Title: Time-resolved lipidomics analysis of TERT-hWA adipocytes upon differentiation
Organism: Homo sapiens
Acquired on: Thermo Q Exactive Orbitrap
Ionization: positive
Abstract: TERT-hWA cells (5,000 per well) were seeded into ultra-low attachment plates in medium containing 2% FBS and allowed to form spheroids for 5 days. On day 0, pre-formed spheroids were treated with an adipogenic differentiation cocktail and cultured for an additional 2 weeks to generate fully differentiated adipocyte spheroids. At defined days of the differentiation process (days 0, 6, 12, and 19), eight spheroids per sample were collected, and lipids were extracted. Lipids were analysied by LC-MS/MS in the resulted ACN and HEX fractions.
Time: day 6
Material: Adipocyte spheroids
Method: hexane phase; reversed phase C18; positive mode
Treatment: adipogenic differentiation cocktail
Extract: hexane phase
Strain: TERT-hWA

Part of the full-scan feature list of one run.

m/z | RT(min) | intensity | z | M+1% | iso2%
796.5628 | 10.65 | 1.8e5 | 1 | 47 | -
777.5688 | 10.65 | 1.7e5 | - | - | -
957.3834 | 10.65 | 1.6e5 | - | - | -
796.5268 | 10.65 | 1.5e5 | - | - | -
706.4949 | 10.65 | 1.5e5 | - | - | -
889.3962 | 10.65 | 1.5e5 | - | - | -
707.4940 | 10.65 | 1.3e5 | - | - | -
441.7883 | 10.65 | 1.0e5 | - | - | -
810.5696 | 10.65 | 8.5e4 | - | - | -
670.4105 | 10.65 | 7.0e4 | - | - | -
494.8307 | 10.65 | 6.4e4 | - | - | -
511.4728 | 10.65 | 5.6e4 | - | - | -
346.0098 | 10.65 | 4.5e4 | - | - | -
821.4099 | 10.69 | 2.4e5 | 1 | 73 | -
743.3915 | 10.69 | 2.2e5 | - | - | -
784.5258 | 10.69 | 1.7e5 | 1 | 52 | -
495.2185 | 10.69 | 1.6e5 | - | - | -
663.5456 | 10.69 | 1.6e5 | - | - | -
749.5386 | 10.69 | 1.4e5 | - | - | -
685.4843 | 10.69 | 1.2e5 | - | - | -
811.3832 | 10.69 | 9.9e4 | - | - | -
572.4880 | 10.69 | 7.2e4 | - | - | -
964.5888 | 10.69 | 6.9e4 | - | - | -
285.2426 | 10.69 | 5.6e4 | - | - | -
368.8718 | 10.69 | 5.5e4 | - | - | -
819.5308 | 10.74 | 2.4e5 | 1 | 51 | -
1075.7127 | 10.74 | 2.1e5 | 1 | 64 | -
708.5943 | 10.74 | 1.3e5 | - | - | -
763.5547 | 10.74 | 6.3e4 | - | - | -
304.3000 | 10.74 | 6.1e4 | - | - | -
346.2227 | 10.74 | 4.7e4 | - | - | -
393.2882 | 10.78 | 7.8e4 | - | - | -
670.1506 | 10.78 | 6.4e4 | - | - | -
489.3948 | 10.78 | 5.2e4 | - | - | -
388.2545 | 10.83 | 4.4e4 | - | - | -
553.4241 | 10.83 | 4.4e4 | - | - | -
849.6026 | 10.87 | 1.1e5 | 1 | 56 | -
615.4878 | 10.87 | 4.7e4 | - | - | -
280.8380 | 10.87 | 3.8e4 | - | - | -
356.9098 | 10.87 | 3.7e4 | - | - | -
566.4792 | 10.92 | 1.1e5 | - | - | -
808.5509 | 10.92 | 9.4e4 | - | - | -
613.4817 | 10.92 | 8.3e4 | - | - | -
668.6204 | 10.92 | 6.3e4 | - | - | -
400.9029 | 10.92 | 4.0e4 | - | - | -
259.1233 | 10.92 | 3.9e4 | - | - | -
303.2897 | 10.92 | 3.3e4 | - | - | -
533.4562 | 10.96 | 8.2e4 | - | - | -
594.5109 | 10.96 | 5.5e4 | - | - | -
324.2372 | 10.96 | 4.0e4 | - | - | -
432.2812 | 10.96 | 3.4e4 | - | - | -
422.2903 | 10.96 | 3.3e4 | - | - | -
1073.3097 | 11.01 | 9.6e4 | 1 | 89 | -
1072.3087 | 11.01 | 8.3e4 | - | - | -
513.4198 | 11.01 | 4.4e4 | - | - | -
332.8401 | 11.01 | 4.2e4 | - | - | -
562.8185 | 11.01 | 4.0e4 | - | - | -
285.2983 | 11.01 | 3.7e4 | - | - | -
421.8891 | 11.01 | 3.3e4 | - | - | -
260.1940 | 11.01 | 3.3e4 | - | - | -
556.5307 | 11.01 | 3.3e4 | - | - | -
365.3460 | 11.01 | 3.1e4 | - | - | -
550.2184 | 11.05 | 2.3e5 | 1 | 45 | -
518.5153 | 11.05 | 6.8e4 | - | - | -
578.4796 | 11.05 | 6.1e4 | - | - | -
426.8421 | 11.05 | 6.0e4 | - | - | -
513.3715 | 11.05 | 4.9e4 | - | - | -
576.5572 | 11.05 | 4.2e4 | - | - | -
478.1787 | 11.05 | 4.0e4 | - | - | -
762.8206 | 11.05 | 3.3e4 | - | - | -
265.1801 | 11.05 | 3.1e4 | - | - | -
810.7512 | 11.05 | 2.7e4 | - | - | -
372.0663 | 11.10 | 2.1e5 | - | - | -
560.4718 | 11.10 | 1.7e5 | 1 | 35 | -
553.3697 | 11.10 | 9.5e4 | - | - | -
276.2172 | 11.10 | 4.0e4 | - | - | -
415.1864 | 11.10 | 3.5e4 | - | - | -
311.1469 | 11.10 | 3.4e4 | - | - | -
742.7623 | 11.10 | 3.2e4 | - | - | -
385.2353 | 11.10 | 3.1e4 | - | - | -
567.4393 | 11.14 | 1.2e5 | - | - | -
520.5093 | 11.14 | 1.1e5 | - | - | -
576.4771 | 11.14 | 7.5e4 | - | - | -
455.3137 | 11.14 | 3.6e4 | - | - | -
384.3474 | 11.14 | 3.3e4 | - | - | -
316.2121 | 11.14 | 3.3e4 | - | - | -
285.2427 | 11.14 | 3.2e4 | - | - | -
258.2067 | 11.14 | 3.1e4 | - | - | -
326.3420 | 11.14 | 3.0e4 | - | - | -
318.2278 | 11.14 | 2.9e4 | - | - | -
504.3610 | 11.19 | 2.4e5 | - | - | -
562.4838 | 11.19 | 1.1e5 | - | - | -
590.5156 | 11.19 | 8.6e4 | - | - | -
900.5783 | 11.19 | 8.1e4 | - | - | -
290.1963 | 11.19 | 3.4e4 | - | - | -
601.4777 | 11.19 | 3.2e4 | - | - | -
334.8372 | 11.24 | 3.8e4 | - | - | -
274.1646 | 11.24 | 2.7e4 | - | - | -
674.7755 | 11.28 | 4.3e4 | - | - | -
317.3054 | 11.28 | 2.9e4 | - | - | -
757.5391 | 11.32 | 1.2e5 | 1 | 44 | -
764.6398 | 11.32 | 1.1e5 | 1 | 52 | -
505.3642 | 11.32 | 7.8e4 | - | - | -
728.4733 | 11.32 | 5.2e4 | - | - | -
286.2017 | 11.32 | 3.0e4 | - | - | -
431.2372 | 11.32 | 2.6e4 | - | - | -
541.4027 | 11.37 | 1.7e5 | 1 | 36 | -
277.2165 | 11.37 | 1.5e5 | - | - | -
715.5495 | 11.37 | 1.1e5 | 1 | 52 | -
710.5930 | 11.37 | 8.6e4 | 1 | 53 | -
731.5220 | 11.37 | 3.7e4 | - | - | -
630.8065 | 11.37 | 3.3e4 | - | - | -
294.2643 | 11.37 | 2.8e4 | - | - | -
548.5051 | 11.41 | 1.9e5 | 1 | 38 | -
801.6219 | 11.41 | 4.9e4 | - | - | -
546.4892 | 11.46 | 7.8e4 | - | - | -
643.4922 | 11.46 | 7.6e4 | - | - | -
644.4952 | 11.46 | 5.5e4 | - | - | -
571.4615 | 11.46 | 5.5e4 | - | - | -
269.0746 | 11.46 | 3.7e4 | - | - | -
429.2613 | 11.46 | 3.5e4 | - | - | -
308.2071 | 11.46 | 3.5e4 | - | - | -
332.2065 | 11.46 | 3.5e4 | - | - | -
820.7796 | 11.46 | 3.2e4 | - | - | -
569.4553 | 11.50 | 7.3e4 | - | - | -
529.4623 | 11.50 | 5.8e4 | - | - | -
572.8485 | 11.50 | 3.8e4 | - | - | -
482.2884 | 11.50 | 3.8e4 | - | - | -
655.4708 | 11.54 | 8.5e4 | - | - | -
517.4619 | 11.54 | 5.5e4 | - | - | -
567.4184 | 11.54 | 4.7e4 | - | - | -
352.1031 | 11.54 | 3.3e4 | - | - | -
760.5312 | 11.59 | 1.7e5 | 1 | 59 | -
639.4967 | 11.59 | 1.6e5 | 1 | 49 | -
662.5728 | 11.59 | 1.3e5 | 1 | 44 | -
737.4548 | 11.59 | 7.6e4 | - | - | -
767.5814 | 11.59 | 6.0e4 | - | - | -
753.4282 | 11.59 | 5.8e4 | - | - | -
394.3016 | 11.59 | 4.8e4 | - | - | -
762.6253 | 11.59 | 4.6e4 | - | - | -
337.2350 | 11.59 | 3.7e4 | - | - | -
480.1583 | 11.59 | 2.7e4 | - | - | -
582.8630 | 11.59 | 2.6e4 | - | - | -
799.5280 | 11.63 | 1.5e5 | 1 | 53 | -
794.5724 | 11.63 | 1.4e5 | 1 | 45 | -
822.6037 | 11.63 | 1.0e5 | - | - | -
672.7777 | 11.63 | 4.1e4 | - | - | -
557.4462 | 11.63 | 3.6e4 | - | - | -
671.4864 | 11.68 | 6.0e4 | - | - | -
444.2873 | 11.68 | 3.5e4 | - | - | -
694.5622 | 11.68 | 3.5e4 | - | - | -
284.2223 | 11.68 | 2.7e4 | - | - | -
1096.0464 | 11.72 | 1.7e5 | - | - | -
568.5784 | 11.72 | 1.6e5 | 1 | 45 | -
596.6094 | 11.72 | 1.0e5 | - | - | -
562.5166 | 11.72 | 7.9e4 | - | - | -
666.5315 | 11.72 | 5.7e4 | - | - | -
563.8219 | 11.72 | 4.2e4 | - | - | -
702.5368 | 11.72 | 3.6e4 | - | - | -
257.0998 | 11.72 | 3.1e4 | - | - | -
271.2270 | 11.72 | 2.8e4 | - | - | -
610.6250 | 11.77 | 1.6e5 | 1 | 47 | -
537.4935 | 11.77 | 1.1e5 | - | - | -
537.5018 | 11.77 | 8.2e4 | - | - | -
380.2800 | 11.77 | 4.0e4 | - | - | -
541.4508 | 11.77 | 3.6e4 | - | - | -
280.1757 | 11.77 | 3.5e4 | - | - | -
460.3063 | 11.77 | 3.4e4 | - | - | -
283.1513 | 11.77 | 3.2e4 | - | - | -
368.2643 | 11.77 | 3.1e4 | - | - | -
532.5307 | 11.81 | 7.5e4 | - | - | -
674.5142 | 11.81 | 7.3e4 | 1 | 57 | -
651.4390 | 11.81 | 5.1e4 | - | - | -
335.1748 | 11.81 | 4.3e4 | - | - | -
287.1545 | 11.81 | 3.5e4 | - | - | -
346.2228 | 11.81 | 3.2e4 | - | - | -
291.8717 | 11.81 | 3.2e4 | - | - | -
665.5119 | 11.86 | 9.7e4 | - | - | -
712.2345 | 11.86 | 9.0e4 | 1 | 55 | -
631.8100 | 11.86 | 4.0e4 | - | - | -
305.2525 | 11.86 | 3.9e4 | - | - | -
301.1620 | 11.86 | 3.7e4 | - | - | -
360.3111 | 11.86 | 3.5e4 | - | - | -
274.1644 | 11.86 | 3.5e4 | - | - | -
371.8851 | 11.86 | 3.1e4 | - | - | -
432.2811 | 11.86 | 3.0e4 | - | - | -
638.5722 | 11.90 | 1.1e5 | - | - | -
574.5184 | 11.90 | 9.2e4 | - | - | -
438.3494 | 11.90 | 5.9e4 | - | - | -
628.5000 | 11.90 | 4.9e4 | - | - | -
476.9059 | 11.90 | 3.8e4 | - | - | -
286.2744 | 11.90 | 3.6e4 | - | - | -
286.2015 | 11.90 | 3.6e4 | - | - | -
303.2896 | 11.90 | 3.6e4 | - | - | -
265.1800 | 11.90 | 3.3e4 | - | - | -
319.2846 | 11.90 | 2.9e4 | - | - | -
590.3977 | 11.95 | 8.6e4 | - | - | -
552.5359 | 11.95 | 7.9e4 | - | - | -
283.1755 | 11.95 | 3.4e4 | - | - | -
422.3847 | 11.95 | 3.3e4 | - | - | -
489.8767 | 11.95 | 3.0e4 | - | - | -
311.2561 | 11.99 | 6.8e4 | - | - | -
574.4839 | 11.99 | 6.2e4 | - | - | -
742.4361 | 11.99 | 6.0e4 | - | - | -
1117.7488 | 11.99 | 5.9e4 | - | - | -
474.4887 | 11.99 | 5.7e4 | - | - | -
393.2874 | 11.99 | 3.6e4 | - | - | -
605.4550 | 12.04 | 2.2e5 | 1 | 41 | -
754.6202 | 12.04 | 4.8e4 | - | - | -
280.2121 | 12.04 | 4.2e4 | - | - | -
285.2427 | 12.04 | 3.3e4 | - | - | -
717.3877 | 12.08 | 2.3e5 | 1 | 44 | -
715.4731 | 12.08 | 1.7e5 | 1 | 63 | -
563.4657 | 12.08 | 1.1e5 | - | - | -
659.4100 | 12.08 | 6.4e4 | - | - | -
760.5313 | 12.08 | 5.9e4 | - | - | -
563.3706 | 12.08 | 2.9e4 | - | - | -
408.2304 | 12.13 | 9.0e4 | - | - | -
641.5126 | 12.17 | 1.3e5 | 1 | 40 | -
534.4894 | 12.17 | 1.3e5 | - | - | -
636.5572 | 12.17 | 1.1e5 | 1 | 42 | -
555.4186 | 12.17 | 7.8e4 | - | - | -
490.4022 | 12.17 | 7.4e4 | - | - | -
489.3948 | 12.17 | 7.1e4 | - | - | -
622.5416 | 12.17 | 6.4e4 | - | - | -
562.5203 | 12.17 | 6.2e4 | - | - | -
442.3028 | 12.17 | 4.7e4 | - | - | -
261.1101 | 12.22 | 7.0e4 | - | - | -
271.0330 | 12.22 | 6.9e4 | - | - | -
276.1194 | 12.26 | 4.9e4 | - | - | -
549.4315 | 12.26 | 3.9e4 | - | - | -
280.1757 | 12.26 | 3.5e4 | - | - | -
436.8575 | 12.26 | 3.4e4 | - | - | -
283.2261 | 12.26 | 3.3e4 | - | - | -
551.3896 | 12.31 | 6.6e4 | - | - | -
256.8508 | 12.31 | 4.6e4 | - | - | -
513.3716 | 12.31 | 4.2e4 | - | - | -
482.2885 | 12.31 | 3.6e4 | - | - | -
557.4457 | 12.31 | 3.2e4 | - | - | -
567.8922 | 12.31 | 3.1e4 | - | - | -
694.5627 | 12.35 | 2.4e5 | 1 | 45 | -
549.5081 | 12.35 | 2.4e5 | - | - | -
553.4603 | 12.35 | 1.7e5 | 1 | 38 | -
545.4574 | 12.35 | 1.3e5 | - | - | -
450.3582 | 12.35 | 4.5e4 | - | - | -
480.3537 | 12.35 | 3.8e4 | - | - | -
252.9974 | 12.35 | 3.7e4 | - | - | -
964.7862 | 12.35 | 3.5e4 | - | - | -
400.2335 | 12.35 | 2.9e4 | - | - | -
797.5126 | 12.40 | 5.4e4 | - | - | -
271.1155 | 12.40 | 4.7e4 | - | - | -
270.9780 | 12.40 | 3.7e4 | - | - | -
255.0589 | 12.44 | 2.2e5 | - | - | -
792.5575 | 12.44 | 4.9e4 | - | - | -
299.1469 | 12.44 | 4.6e4 | - | - | -
285.1313 | 12.44 | 3.7e4 | - | - | -
346.2228 | 12.44 | 3.0e4 | - | - | -
652.5520 | 12.48 | 2.2e5 | 1 | 42 | -
657.5079 | 12.48 | 1.7e5 | - | - | -
658.5109 | 12.48 | 1.2e5 | - | - | -
680.5825 | 12.48 | 6.6e4 | - | - | -
456.2304 | 12.48 | 4.6e4 | - | - | -
311.1469 | 12.48 | 3.7e4 | - | - | -
316.2122 | 12.48 | 3.5e4 | - | - | -
551.5519 | 12.53 | 7.4e4 | - | - | -
820.5867 | 12.53 | 5.8e4 | - | - | -
385.2353 | 12.53 | 3.9e4 | - | - | -
259.2056 | 12.53 | 3.7e4 | - | - | -
406.3294 | 12.53 | 2.9e4 | - | - | -
785.5701 | 12.57 | 1.2e5 | 1 | 52 | -
313.1621 | 12.57 | 3.9e4 | - | - | -
591.4019 | 12.57 | 3.9e4 | - | - | -
283.1506 | 12.57 | 3.4e4 | - | - | -
342.3006 | 12.57 | 3.3e4 | - | - | -
570.5469 | 12.62 | 2.5e5 | 1 | 40 | -
678.5279 | 12.62 | 1.8e5 | - | - | -
792.6712 | 12.62 | 1.3e5 | 1 | 62 | -
346.3331 | 12.62 | 1.1e5 | - | - | -
588.5582 | 12.62 | 9.7e4 | - | - | -
1000.8180 | 12.62 | 7.3e4 | - | - | -
631.4925 | 12.62 | 6.3e4 | - | - | -
629.5144 | 12.62 | 5.8e4 | - | - | -
300.2171 | 12.62 | 5.7e4 | - | - | -
332.2064 | 12.62 | 5.0e4 | - | - | -
335.1748 | 12.62 | 4.0e4 | - | - | -
304.3002 | 12.62 | 3.6e4 | - | - | -
366.2642 | 12.62 | 3.5e4 | - | - | -
529.4623 | 12.66 | 2.2e5 | - | - | -
766.6552 | 12.66 | 1.9e5 | 1 | 52 | -
299.2580 | 12.66 | 1.6e5 | - | - | -
597.4863 | 12.66 | 1.3e5 | - | - | -
733.5379 | 12.66 | 8.1e4 | - | - | -
625.5075 | 12.66 | 8.1e4 | - | - | -
620.5620 | 12.66 | 7.6e4 | - | - | -
654.5451 | 12.66 | 7.3e4 | - | - | -
829.6530 | 12.66 | 6.3e4 | - | - | -
359.2542 | 12.66 | 5.6e4 | - | - | -
687.4409 | 12.66 | 3.7e4 | - | - | -
432.2810 | 12.66 | 3.3e4 | - | - | -
702.5373 | 12.66 | 3.3e4 | - | - | -
759.5563 | 12.70 | 1.7e5 | 1 | 48 | -
566.5517 | 12.70 | 1.2e5 | - | - | -
352.2483 | 12.70 | 4.0e4 | - | - | -
301.1617 | 12.70 | 3.0e4 | - | - | -
803.6375 | 12.75 | 7.5e4 | - | - | -
795.6122 | 12.75 | 5.5e4 | - | - | -
579.4184 | 12.79 | 2.1e5 | 1 | 41 | -
533.4581 | 12.79 | 2.1e5 | - | - | -
505.8635 | 12.79 | 9.7e4 | - | - | -
651.8677 | 12.79 | 5.6e4 | - | - | -
775.5300 | 12.84 | 1.6e5 | 1 | 62 | -
488.5039 | 12.84 | 9.5e4 | - | - | -
332.9158 | 12.84 | 6.5e4 | - | - | -
378.3583 | 12.84 | 5.3e4 | - | - | -
436.8710 | 12.88 | 8.9e4 | - | - | -
694.8328 | 12.88 | 8.8e4 | - | - | -
723.5138 | 12.88 | 8.6e4 | - | - | -
709.8260 | 12.88 | 8.6e4 | - | - | -
896.7980 | 12.88 | 8.4e4 | - | - | -
763.5536 | 12.88 | 8.0e4 | - | - | -
790.6567 | 12.88 | 7.5e4 | - | - | -
752.7914 | 12.88 | 6.4e4 | - | - | -
548.6106 | 12.88 | 6.3e4 | - | - | -
268.1756 | 12.88 | 5.7e4 | - | - | -
399.3078 | 12.88 | 4.7e4 | - | - | -
288.1807 | 12.88 | 4.5e4 | - | - | -
363.3104 | 12.88 | 4.4e4 | - | - | -
647.4102 | 12.93 | 2.4e5 | 1 | 44 | -
776.5614 | 12.93 | 2.1e5 | - | - | -
573.8510 | 12.93 | 1.6e5 | - | - | -
1078.9744 | 12.93 | 1.6e5 | 1 | 71 | -
750.5593 | 12.93 | 1.6e5 | - | - | -
618.5447 | 12.93 | 1.5e5 | - | - | -
604.5649 | 12.93 | 1.5e5 | - | - | -
591.5353 | 12.93 | 1.3e5 | - | - | -
623.5025 | 12.93 | 1.3e5 | 1 | 63 | -
1083.9286 | 12.93 | 1.1e5 | 1 | 99 | -
549.3621 | 12.93 | 8.5e4 | - | - | -
777.8131 | 12.93 | 6.1e4 | - | - | -
272.2224 | 12.93 | 5.5e4 | - | - | -
288.9223 | 12.93 | 5.3e4 | - | - | -
263.0818 | 12.93 | 4.9e4 | - | - | -
303.2895 | 12.93 | 4.0e4 | - | - | -
781.5167 | 12.97 | 1.4e5 | 1 | 66 | -
974.8120 | 12.97 | 8.0e4 | - | - | -
631.8098 | 12.97 | 7.7e4 | - | - | -
536.8036 | 12.97 | 7.1e4 | - | - | -
359.8591 | 12.97 | 6.7e4 | - | - | -
460.3060 | 12.97 | 6.3e4 | - | - | -
540.4799 | 12.97 | 6.2e4 | - | - | -
272.9444 | 12.97 | 5.9e4 | - | - | -
308.2072 | 12.97 | 5.2e4 | - | - | -
352.2334 | 12.97 | 5.0e4 | - | - | -
402.3583 | 12.97 | 5.0e4 | - | - | -
313.2354 | 12.97 | 4.2e4 | - | - | -
560.4239 | 13.02 | 1.0e5 | - | - | -
1099.9031 | 13.02 | 1.0e5 | 1 | 54 | -
468.8155 | 13.02 | 8.0e4 | - | - | -
400.8279 | 13.02 | 7.3e4 | - | - | -
439.8724 | 13.02 | 7.1e4 | - | - | -
296.2435 | 13.02 | 6.2e4 | - | - | -
356.3890 | 13.02 | 6.1e4 | - | - | -
393.2873 | 13.02 | 6.1e4 | - | - | -
944.7385 | 13.02 | 5.9e4 | - | - | -
906.8267 | 13.02 | 5.5e4 | - | - | -
260.1941 | 13.02 | 4.8e4 | - | - | -
328.3213 | 13.02 | 4.6e4 | - | - | -
381.3412 | 13.02 | 3.8e4 | - | - | -
722.5155 | 13.06 | 6.8e4 | - | - | -
448.3509 | 13.06 | 5.8e4 | - | - | -
599.4647 | 13.15 | 2.2e5 | - | - | -
594.5098 | 13.15 | 1.9e5 | 1 | 44 | -
615.4376 | 13.15 | 1.0e5 | - | - | -
943.7367 | 13.15 | 6.7e4 | - | - | -
304.3000 | 13.15 | 4.8e4 | - | - | -
285.2427 | 13.15 | 4.5e4 | - | - | -
562.4847 | 13.15 | 4.3e4 | - | - | -
494.8308 | 13.15 | 4.0e4 | - | - | -
717.4491 | 13.20 | 1.5e5 | - | - | -
600.4680 | 13.20 | 1.4e5 | 1 | 29 | -
739.4333 | 13.20 | 1.2e5 | - | - | -
718.4534 | 13.20 | 1.1e5 | - | - | -
622.5418 | 13.20 | 9.4e4 | - | - | -
545.4591 | 13.20 | 4.1e4 | - | - | -
738.5468 | 13.24 | 2.0e5 | 1 | 43 | -
743.5016 | 13.24 | 1.7e5 | 1 | 46 | -
766.5789 | 13.24 | 1.4e5 | 1 | 62 | -
759.4757 | 13.24 | 8.9e4 | - | - | -
776.5332 | 13.24 | 7.8e4 | - | - | -
288.2172 | 13.24 | 4.4e4 | - | - | -
265.1800 | 13.24 | 4.1e4 | - | - | -
659.5006 | 13.29 | 1.3e5 | - | - | -
639.6594 | 13.29 | 6.8e4 | - | - | -
267.1206 | 13.29 | 3.1e4 | - | - | -
652.6724 | 13.33 | 1.8e5 | 1 | 45 | -
596.6094 | 13.33 | 8.4e4 | - | - | -
624.6418 | 13.33 | 7.1e4 | - | - | -
767.6193 | 13.33 | 5.2e4 | - | - | -
442.3031 | 13.33 | 5.0e4 | - | - | -
339.2891 | 13.33 | 4.2e4 | - | - | -
